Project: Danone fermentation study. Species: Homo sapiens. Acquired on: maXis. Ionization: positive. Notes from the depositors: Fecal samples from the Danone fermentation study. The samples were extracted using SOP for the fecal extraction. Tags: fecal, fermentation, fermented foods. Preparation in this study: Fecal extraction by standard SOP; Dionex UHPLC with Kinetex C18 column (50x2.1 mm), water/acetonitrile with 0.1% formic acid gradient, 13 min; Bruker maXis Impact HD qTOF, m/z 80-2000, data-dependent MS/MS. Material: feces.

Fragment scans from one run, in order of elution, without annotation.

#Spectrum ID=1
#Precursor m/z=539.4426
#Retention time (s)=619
105.046   24
115.078   29
133.101   28
227.139   165
228.196   39
256.260   50
261.116   25
281.299   50
282.278   46
299.305   81
303.079   29
355.190   26
536.312   32
536.573   56
537.247   85
537.546   27
537.623   31
539.443   999
END

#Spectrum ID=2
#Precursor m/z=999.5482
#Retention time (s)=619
337.104   999
338.105   203
685.431   208
686.437   65
687.443   22
END

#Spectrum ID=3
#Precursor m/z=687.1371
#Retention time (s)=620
117.091   24
186.125   18
247.830   24
267.177   20
273.185   18
305.870   23
389.251   19
447.293   24
467.308   17
496.329   20
505.334   22
563.374   17
621.416   27
679.461   33
680.465   17
685.151   49
685.435   794
687.137   999
END

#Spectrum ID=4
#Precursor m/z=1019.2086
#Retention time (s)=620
87.045   13
447.289   14
563.376   17
621.419   17
679.456   30
737.505   19
738.505   14
795.551   27
853.593   15
854.579   19
994.693   13
1015.202   16
1015.714   21
1016.226   95
1016.732   87
1017.229   56
1017.681   122
1019.209   999
END

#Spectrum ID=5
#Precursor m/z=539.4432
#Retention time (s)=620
85.099   41
101.069   42
173.125   42
183.065   47
204.099   41
227.136   188
228.144   58
282.279   289
283.282   44
299.305   58
301.028   47
522.537   48
536.611   130
537.263   47
537.518   57
537.559   54
537.618   67
539.440   999
END

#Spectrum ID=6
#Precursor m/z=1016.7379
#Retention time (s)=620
87.044   161
117.091   128
447.295   206
505.330   130
563.371   200
621.409   207
679.460   189
737.504   272
738.502   107
795.542   204
853.589   133
854.584   112
911.629   151
969.670   157
994.681   135
995.173   142
1015.210   237
1016.731   999
END

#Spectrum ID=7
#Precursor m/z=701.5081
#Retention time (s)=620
81.032   41
175.134   57
219.133   43
327.227   57
380.248   44
385.239   46
419.250   295
420.254   118
467.800   49
487.332   40
614.134   41
687.436   45
697.540   51
698.451   290
698.952   358
699.478   353
699.988   94
701.508   999
END

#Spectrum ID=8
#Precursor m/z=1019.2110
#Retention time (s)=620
447.297   10
505.333   9
563.377   10
621.417   17
679.462   21
737.501   25
795.541   13
796.551   9
853.595   17
854.595   8
911.638   18
1015.203   13
1015.708   34
1016.230   104
1016.731   126
1017.234   74
1017.684   109
1019.210   999
END

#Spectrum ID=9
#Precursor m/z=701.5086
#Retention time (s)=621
87.042   75
101.070   87
337.102   74
365.138   75
387.244   115
419.257   417
420.261   130
429.286   74
445.283   163
525.352   84
687.121   86
698.412   100
698.462   261
698.958   291
699.475   529
699.604   72
699.969   210
701.511   999
END

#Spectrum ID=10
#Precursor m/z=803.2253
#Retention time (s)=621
87.045   49
99.081   37
117.089   71
143.080   48
157.123   39
175.136   61
563.377   76
738.506   42
795.547   67
799.488   40
799.564   77
799.623   43
800.544   50
800.599   66
800.892   132
801.229   175
801.574   202
803.221   999
END

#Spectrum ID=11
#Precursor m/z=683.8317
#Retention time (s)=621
99.080   562
117.092   622
215.145   530
247.832   529
305.873   613
325.219   521
331.215   480
389.252   602
409.267   751
438.288   928
447.296   999
495.267   499
505.337   541
563.375   767
621.417   706
663.450   663
679.462   953
680.465   551
END

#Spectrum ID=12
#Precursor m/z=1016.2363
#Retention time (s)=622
87.047   73
99.080   113
117.089   143
389.251   111
447.289   130
505.336   102
563.368   151
621.416   217
679.464   199
737.508   258
795.546   232
853.592   92
854.598   94
911.628   164
969.682   81
1013.785   91
1014.251   110
1016.234   999
END

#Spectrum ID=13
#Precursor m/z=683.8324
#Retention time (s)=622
99.080   546
117.090   697
175.132   459
305.870   522
380.247   435
389.251   498
409.268   648
438.283   594
447.295   806
467.307   438
467.812   404
496.329   468
505.337   672
563.376   473
621.418   611
663.455   408
679.460   999
680.461   526
END

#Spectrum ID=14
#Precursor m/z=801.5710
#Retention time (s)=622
87.043   621
99.080   502
364.247   354
389.248   474
409.769   299
438.783   327
447.292   400
467.304   419
496.336   396
525.349   497
679.458   714
687.134   364
795.542   382
797.586   428
798.630   428
798.885   359
799.576   999
799.908   327
END

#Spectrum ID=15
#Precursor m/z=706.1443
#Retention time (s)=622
81.030   54
117.094   78
214.132   52
365.134   999
366.135   133
679.457   56
686.802   341
687.137   543
687.471   297
687.804   162
702.518   71
703.503   63
703.531   96
703.828   117
704.162   83
704.478   201
704.572   60
706.145   783
END

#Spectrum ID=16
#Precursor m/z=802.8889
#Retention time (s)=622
99.080   38
117.091   62
175.134   50
438.790   41
447.291   53
467.305   58
495.324   36
506.339   34
621.417   45
686.790   43
737.500   34
795.549   57
799.586   57
800.258   56
800.631   65
800.889   57
801.231   250
802.886   999
END

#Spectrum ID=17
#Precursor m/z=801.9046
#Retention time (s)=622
87.042   414
233.172   364
371.237   517
409.274   396
438.284   360
438.795   490
467.306   427
554.369   427
583.390   423
687.808   355
690.463   360
737.504   891
795.553   500
797.642   351
799.533   378
799.596   490
799.626   558
801.899   999
END

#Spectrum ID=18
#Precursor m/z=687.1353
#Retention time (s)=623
99.079   23
117.090   31
157.121   18
175.131   16
267.179   24
305.870   17
325.221   17
389.249   17
409.263   18
447.296   26
467.306   21
505.333   25
563.378   21
621.420   22
679.463   42
685.153   47
685.436   359
687.139   999
END

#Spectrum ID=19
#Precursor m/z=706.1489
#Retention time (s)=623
99.078   90
117.092   69
337.109   64
343.260   57
365.135   999
366.137   155
505.332   69
635.028   64
686.648   60
686.805   335
687.130   316
687.464   184
687.798   124
702.534   96
703.817   68
704.160   194
704.494   220
706.151   748
END

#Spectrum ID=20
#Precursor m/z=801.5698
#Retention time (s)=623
99.077   154
117.090   636
157.112   175
244.163   205
438.299   154
447.290   156
496.332   156
496.826   196
505.335   314
525.348   168
554.366   410
679.431   182
737.505   161
795.551   224
798.591   189
799.555   149
799.612   370
801.573   999
END

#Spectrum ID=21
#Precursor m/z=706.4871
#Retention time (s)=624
87.043   63
99.082   69
117.089   49
186.123   65
233.174   52
365.137   671
366.135   144
389.253   45
553.373   43
686.809   193
687.140   190
687.477   138
703.821   70
704.161   85
704.475   156
704.836   101
704.979   56
706.484   999
END

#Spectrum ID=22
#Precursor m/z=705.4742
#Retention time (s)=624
87.046   117
99.079   53
157.125   55
175.128   41
186.126   43
267.173   77
365.137   801
366.142   107
514.376   40
563.381   60
679.453   42
686.805   156
687.134   211
687.478   44
702.510   80
703.561   74
703.818   62
705.477   999
END

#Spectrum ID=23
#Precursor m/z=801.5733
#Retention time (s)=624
87.046   264
117.091   215
157.122   196
233.179   251
389.258   168
409.271   176
496.329   327
505.331   190
513.352   149
525.348   188
554.879   182
621.413   180
737.508   174
797.546   178
799.543   372
799.609   386
799.916   323
801.576   999
END

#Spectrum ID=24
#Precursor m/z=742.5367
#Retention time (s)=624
101.072   79
117.090   97
335.221   84
405.279   93
460.279   579
461.289   115
686.802   289
687.143   473
687.474   314
687.816   139
701.503   82
738.474   90
738.513   91
739.473   102
739.594   91
739.841   90
740.580   124
742.539   999
END

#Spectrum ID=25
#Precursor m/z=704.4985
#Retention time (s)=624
87.043   90
117.090   107
157.124   82
175.134   129
244.169   78
255.156   91
305.868   93
365.135   999
366.129   165
414.265   79
503.335   81
601.067   77
686.797   137
687.475   75
701.394   97
701.521   152
702.517   129
704.496   265
END

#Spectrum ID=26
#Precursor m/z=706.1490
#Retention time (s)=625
81.031   54
87.044   76
99.080   51
117.091   85
175.134   70
186.124   58
200.120   41
365.136   607
366.139   137
621.411   49
686.805   145
687.136   98
687.457   52
703.560   56
703.828   142
704.156   131
704.492   176
706.150   999
END

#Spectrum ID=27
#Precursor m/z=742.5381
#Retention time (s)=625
81.031   101
101.071   212
460.277   528
461.278   150
612.015   101
686.799   243
687.140   251
687.474   245
687.805   93
688.149   115
738.512   93
738.585   154
738.754   107
739.482   123
739.560   230
740.524   133
740.590   208
742.538   999
END

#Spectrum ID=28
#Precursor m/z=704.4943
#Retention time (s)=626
81.030   92
87.043   109
99.082   107
117.091   133
175.133   164
233.171   122
247.826   163
267.174   83
295.864   96
302.206   119
305.868   119
365.137   999
366.137   103
447.290   106
621.429   89
687.154   186
701.508   153
702.481   96
END

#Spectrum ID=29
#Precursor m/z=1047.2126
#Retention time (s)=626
87.044   109
203.128   33
475.306   36
738.500   32
970.677   31
1019.197   31
1022.088   34
1023.703   83
1024.700   31
1025.682   39
1042.743   36
1043.547   30
1043.788   32
1044.237   172
1044.739   133
1045.221   138
1045.684   38
1047.213   999
END

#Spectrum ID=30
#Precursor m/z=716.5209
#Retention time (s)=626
101.070   62
382.052   47
389.225   55
403.241   190
435.300   56
460.280   413
461.271   62
497.284   65
525.370   53
554.324   55
713.431   49
713.534   87
713.555   109
713.599   113
714.466   52
714.505   46
714.554   86
716.519   999
END

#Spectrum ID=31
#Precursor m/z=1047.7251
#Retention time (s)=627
81.029   66
87.044   94
175.128   44
203.126   31
233.171   22
445.270   22
766.507   22
795.563   29
1018.698   33
1019.201   42
1023.698   58
1024.204   86
1024.703   35
1044.232   101
1044.729   136
1045.247   210
1045.740   146
1047.725   999
END

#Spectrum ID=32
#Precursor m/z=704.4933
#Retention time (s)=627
81.031   227
157.126   123
186.124   185
215.145   157
233.179   130
313.197   172
365.078   134
365.136   999
389.242   132
467.304   183
496.336   168
505.337   155
563.389   159
699.170   166
701.504   300
702.509   166
702.553   206
704.491   580
END

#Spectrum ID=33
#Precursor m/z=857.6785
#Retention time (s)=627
115.071   36
175.135   36
459.014   36
461.273   36
467.314   61
554.373   47
612.421   42
641.925   52
795.546   62
796.543   46
802.896   75
803.215   38
853.497   39
853.606   56
853.731   40
854.594   81
855.656   86
857.666   999
END

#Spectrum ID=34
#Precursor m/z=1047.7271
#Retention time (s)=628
81.031   31
87.047   44
99.081   35
101.099   22
117.090   23
200.122   36
505.328   24
563.381   25
795.543   47
1018.718   34
1019.710   26
1024.209   69
1024.711   32
1044.247   75
1044.720   110
1045.242   105
1045.754   135
1047.723   999
END

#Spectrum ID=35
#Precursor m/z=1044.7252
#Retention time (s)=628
87.044   999
200.119   359
233.176   309
311.187   309
505.346   309
621.404   683
698.455   395
737.506   381
853.582   503
881.579   309
911.631   489
912.626   338
1023.694   575
1024.211   323
1024.710   467
1041.192   352
1042.695   309
1042.773   431
END

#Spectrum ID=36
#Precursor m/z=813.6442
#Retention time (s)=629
87.044   50
152.110   30
313.198   34
460.290   32
523.034   33
528.398   30
701.500   33
726.577   29
742.538   102
743.540   56
743.967   30
769.507   31
809.670   29
810.540   45
810.633   49
810.689   58
811.615   115
813.646   999
END

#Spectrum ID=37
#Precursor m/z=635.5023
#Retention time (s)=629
101.070   999
154.989   58
171.013   52
277.109   52
282.282   54
327.230   47
340.108   54
351.228   380
352.240   75
409.263   54
470.215   51
538.536   66
602.900   54
632.076   56
632.418   262
632.529   59
633.468   121
635.505   548
END

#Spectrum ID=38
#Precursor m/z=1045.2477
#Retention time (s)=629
81.031   111
87.044   264
99.080   101
115.077   102
175.140   117
203.127   102
563.373   80
737.500   103
795.549   151
911.621   96
1010.948   76
1023.698   202
1024.201   157
1041.672   76
1041.747   134
1042.260   77
1042.769   232
1045.239   999
END

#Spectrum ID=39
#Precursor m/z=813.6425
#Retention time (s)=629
153.137   67
273.699   41
366.121   46
409.794   36
419.266   33
461.284   38
701.518   135
702.501   75
742.538   83
743.539   34
769.496   32
792.029   37
810.594   37
811.571   55
811.612   78
811.655   71
812.056   58
813.645   999
END

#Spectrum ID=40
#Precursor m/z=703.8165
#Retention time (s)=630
81.030   186
87.043   419
115.073   151
175.132   174
186.123   184
215.139   155
244.167   181
365.134   999
389.252   161
438.290   321
467.306   186
505.341   177
621.415   163
680.464   155
698.825   180
700.470   273
701.517   344
703.811   308
END

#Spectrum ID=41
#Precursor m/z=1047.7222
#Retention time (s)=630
87.044   57
115.075   19
447.292   15
621.449   17
679.461   28
737.505   19
795.547   15
853.584   16
969.669   16
1018.713   13
1024.199   36
1025.217   17
1043.760   16
1044.232   117
1044.728   137
1045.240   180
1045.740   207
1047.727   999
END

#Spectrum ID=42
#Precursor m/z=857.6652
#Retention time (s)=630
115.079   29
283.270   49
337.107   27
496.330   31
524.340   27
554.883   29
560.523   34
699.960   28
803.227   48
803.556   46
853.582   31
853.650   35
853.710   28
853.938   26
854.594   56
854.667   27
855.656   31
857.670   999
END

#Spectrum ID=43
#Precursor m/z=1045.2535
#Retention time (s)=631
87.043   569
99.080   258
117.089   231
159.138   138
233.176   153
389.252   174
505.336   214
621.414   113
679.452   130
701.514   120
737.512   139
738.505   159
795.548   214
854.588   118
1023.690   124
1024.196   170
1043.255   197
1045.250   999
END

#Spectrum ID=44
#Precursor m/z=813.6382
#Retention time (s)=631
92.081   55
283.260   63
417.236   40
460.275   35
701.506   119
702.520   53
703.516   35
742.534   70
769.493   61
770.513   38
809.554   36
809.693   50
810.303   38
810.725   50
811.557   44
811.631   51
811.895   33
813.643   999
END

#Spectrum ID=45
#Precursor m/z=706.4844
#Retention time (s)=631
81.031   27
87.044   37
117.091   36
175.132   23
186.123   24
215.144   23
244.165   27
267.173   22
325.219   29
365.135   93
409.268   24
438.291   25
467.309   22
621.414   21
704.151   55
704.492   60
704.831   79
706.485   999
END

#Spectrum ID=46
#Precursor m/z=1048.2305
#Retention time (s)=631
87.044   35
679.457   17
680.464   16
737.498   19
853.598   25
912.626   16
969.670   16
1023.708   19
1024.208   35
1024.690   28
1044.235   68
1044.746   84
1045.151   16
1045.248   128
1045.748   123
1046.259   81
1046.707   447
1048.231   999
END

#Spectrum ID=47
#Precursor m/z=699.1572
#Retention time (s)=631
81.032   550
99.080   886
101.096   413
117.090   999
186.128   440
233.174   548
273.189   517
389.253   459
409.271   446
447.290   784
467.310   490
496.334   448
525.351   663
559.519   451
679.448   413
696.129   746
696.471   685
696.799   658
END

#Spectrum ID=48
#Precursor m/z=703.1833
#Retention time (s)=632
81.030   308
87.044   449
117.091   589
175.132   500
186.126   306
233.174   323
267.179   509
365.136   999
389.253   395
438.287   503
447.293   550
496.335   331
505.336   304
563.377   451
679.458   339
699.482   598
699.979   474
701.518   604
END

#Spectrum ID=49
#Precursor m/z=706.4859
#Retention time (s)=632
117.091   39
175.134   22
215.145   23
233.175   18
244.166   19
267.177   24
305.871   24
365.137   85
366.142   18
389.252   19
409.268   20
496.327   22
679.464   21
703.813   19
704.149   32
704.495   57
704.833   77
706.486   999
END

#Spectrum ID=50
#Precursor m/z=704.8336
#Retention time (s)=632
87.044   220
117.091   539
175.135   217
325.221   280
365.135   999
389.247   288
438.288   322
447.296   246
467.310   251
467.815   280
496.339   312
505.338   220
545.371   222
563.373   320
621.420   405
679.466   391
701.513   297
704.837   575
END

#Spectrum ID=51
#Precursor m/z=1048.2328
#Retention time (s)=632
87.041   19
157.122   15
233.172   16
505.336   14
621.423   15
679.463   16
738.501   15
795.545   17
853.588   33
1023.701   21
1025.224   15
1044.233   51
1044.733   55
1045.257   112
1045.756   110
1046.250   72
1046.707   322
1048.230   999
END

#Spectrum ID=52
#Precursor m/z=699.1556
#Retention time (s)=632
81.030   369
87.044   597
117.091   999
157.121   461
175.133   500
233.176   404
247.837   314
255.157   312
409.268   435
447.293   609
467.308   483
505.332   366
563.368   328
621.418   331
679.466   500
696.135   440
696.464   618
696.822   364
END

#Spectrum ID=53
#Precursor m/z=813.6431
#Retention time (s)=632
87.043   64
226.961   32
283.269   85
285.273   31
602.440   33
701.517   83
706.810   38
742.538   40
743.544   33
769.496   33
809.569   76
810.205   33
810.556   47
810.663   51
811.619   82
811.708   36
811.922   44
813.641   999
END

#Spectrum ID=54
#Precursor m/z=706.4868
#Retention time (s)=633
99.080   24
117.090   29
175.132   19
247.831   19
325.221   31
365.137   54
366.140   20
389.251   21
447.294   31
496.332   24
505.337   22
621.416   20
679.458   24
703.818   20
704.153   26
704.496   55
704.835   90
706.487   999
END

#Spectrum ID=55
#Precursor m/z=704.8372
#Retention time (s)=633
81.032   467
87.044   657
99.081   458
117.091   572
175.134   548
186.125   380
233.175   436
365.138   926
383.266   482
389.251   556
438.289   467
447.294   490
467.313   674
505.335   566
563.378   427
621.420   460
679.466   517
704.835   999
END

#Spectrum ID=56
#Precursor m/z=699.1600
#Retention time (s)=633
81.032   650
99.079   999
117.092   748
175.133   610
247.833   423
380.249   582
389.249   941
409.268   530
438.289   604
447.293   506
467.310   956
505.339   545
525.352   502
563.385   527
621.421   598
679.459   769
696.136   414
696.461   824
END

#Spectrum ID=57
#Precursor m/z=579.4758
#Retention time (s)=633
79.055   43
106.966   30
184.991   30
242.001   32
280.266   53
295.162   31
295.204   385
296.208   97
339.142   37
512.966   38
515.352   32
536.964   29
576.335   49
576.418   152
576.528   66
577.398   35
577.487   55
579.480   999
END

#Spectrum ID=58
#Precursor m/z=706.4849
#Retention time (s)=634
87.043   19
99.080   19
117.090   35
175.133   20
186.123   19
267.174   23
305.875   19
325.217   18
365.136   39
389.254   20
447.292   21
467.311   18
496.331   19
505.336   21
563.375   20
704.496   45
704.835   53
706.486   999
END

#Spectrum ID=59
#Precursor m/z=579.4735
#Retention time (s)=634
87.045   42
99.078   26
123.120   30
261.112   31
295.203   392
296.205   62
308.674   35
310.273   27
417.241   27
465.849   26
551.475   30
575.880   34
576.410   32
576.541   39
577.325   41
577.400   42
577.486   61
579.477   999
END

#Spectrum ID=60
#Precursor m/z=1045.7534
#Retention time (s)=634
87.043   323
117.091   421
505.330   399
563.369   282
621.416   360
679.455   496
737.494   331
738.511   204
795.551   445
853.594   540
911.623   221
969.644   229
1024.188   282
1024.702   260
1027.706   202
1043.746   214
1044.221   506
1045.755   999
END

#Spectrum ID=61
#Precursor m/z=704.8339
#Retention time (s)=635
99.080   288
101.096   278
117.091   320
175.134   250
233.175   289
267.178   350
273.189   288
305.874   251
325.220   416
365.136   906
389.254   359
409.264   373
505.336   438
621.420   375
679.459   438
698.826   251
699.161   258
704.832   999
END

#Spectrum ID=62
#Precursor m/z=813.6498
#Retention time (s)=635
117.089   17
283.264   19
284.270   18
285.273   25
345.229   21
735.538   17
742.538   17
745.570   17
809.554   18
809.628   25
809.680   27
810.599   20
810.678   22
810.895   40
811.602   49
811.800   17
812.065   22
813.647   999
END

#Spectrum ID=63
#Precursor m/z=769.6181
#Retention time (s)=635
99.078   21
101.068   26
102.074   23
157.132   20
197.109   24
283.264   59
343.227   19
388.947   21
706.148   33
706.490   20
707.825   18
744.491   18
765.669   61
766.652   28
767.537   36
767.605   51
767.790   21
769.616   999
END

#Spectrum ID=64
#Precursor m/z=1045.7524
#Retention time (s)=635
87.043   246
99.080   231
117.091   175
175.134   100
505.336   167
563.378   159
621.421   175
679.461   186
737.501   170
795.549   275
796.542   121
853.578   198
854.596   119
911.636   103
969.674   124
970.679   133
1044.221   167
1045.751   999
END

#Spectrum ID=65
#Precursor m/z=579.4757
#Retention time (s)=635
85.100   55
160.139   52
181.037   50
185.892   73
203.127   64
262.955   59
295.201   253
296.199   55
299.308   57
301.205   66
488.310   52
493.245   62
517.415   57
576.403   176
576.526   103
577.286   110
577.483   105
579.476   999
END

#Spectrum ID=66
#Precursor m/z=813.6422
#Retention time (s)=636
200.120   20
254.180   19
283.264   94
284.272   29
565.138   18
679.446   24
706.482   32
745.590   22
749.562   41
792.034   38
809.624   41
810.576   30
810.625   36
811.571   26
811.622   64
811.682   34
812.066   49
813.648   999
END

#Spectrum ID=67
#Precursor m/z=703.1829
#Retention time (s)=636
87.044   498
99.081   507
117.091   774
267.176   672
305.871   551
325.218   438
365.138   999
389.254   756
409.266   755
438.289   819
438.789   524
447.294   949
467.309   442
496.332   602
505.337   682
525.350   516
621.415   701
679.464   865
END

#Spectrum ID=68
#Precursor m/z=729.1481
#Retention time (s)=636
401.227   152
685.438   924
686.444   554
687.451   141
706.153   828
706.487   999
706.824   799
707.160   240
725.497   253
725.594   979
725.840   169
726.163   121
726.508   161
726.596   688
727.392   112
727.475   689
727.541   166
727.589   327
END

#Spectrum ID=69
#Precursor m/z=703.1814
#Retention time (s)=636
99.081   659
117.090   836
157.122   660
215.146   712
267.179   904
305.872   987
306.206   630
365.136   761
389.251   674
409.269   817
438.291   680
447.293   999
467.309   804
496.329   764
505.335   672
621.419   667
679.460   876
699.480   649
END

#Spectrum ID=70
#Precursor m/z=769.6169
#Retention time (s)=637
101.072   20
186.131   15
228.969   16
283.237   17
283.267   26
284.268   26
317.180   18
700.572   15
706.488   16
748.197   18
752.612   16
765.610   31
765.656   24
766.534   33
766.622   31
767.566   25
767.619   53
769.617   999
END

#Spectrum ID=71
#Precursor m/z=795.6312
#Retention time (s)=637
99.079   74
117.091   86
175.135   92
363.914   54
438.282   120
467.313   140
487.332   63
554.382   68
583.399   43
737.497   55
747.491   48
748.491   47
791.534   66
791.621   61
792.534   47
793.491   400
793.596   55
795.630   999
END

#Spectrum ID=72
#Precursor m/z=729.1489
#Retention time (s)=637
295.205   67
401.231   142
685.432   822
686.444   603
687.452   102
706.151   715
706.486   836
706.818   430
707.147   350
707.494   106
725.492   437
725.588   999
725.835   222
726.163   95
726.497   87
726.598   698
727.483   480
727.598   241
END

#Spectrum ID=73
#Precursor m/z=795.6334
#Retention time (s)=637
99.081   53
175.133   51
233.177   58
380.243   47
389.249   55
409.269   63
447.292   55
467.304   110
505.343   39
525.856   49
554.371   43
583.899   46
698.950   40
737.505   66
738.501   51
793.491   240
793.611   41
795.632   999
END

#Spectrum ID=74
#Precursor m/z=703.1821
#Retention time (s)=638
99.081   598
117.090   635
175.134   417
233.172   436
267.178   649
365.138   579
389.253   686
409.266   651
447.296   834
467.306   999
496.333   555
496.831   712
505.333   797
554.375   438
563.380   629
621.420   759
679.459   980
699.159   441
END
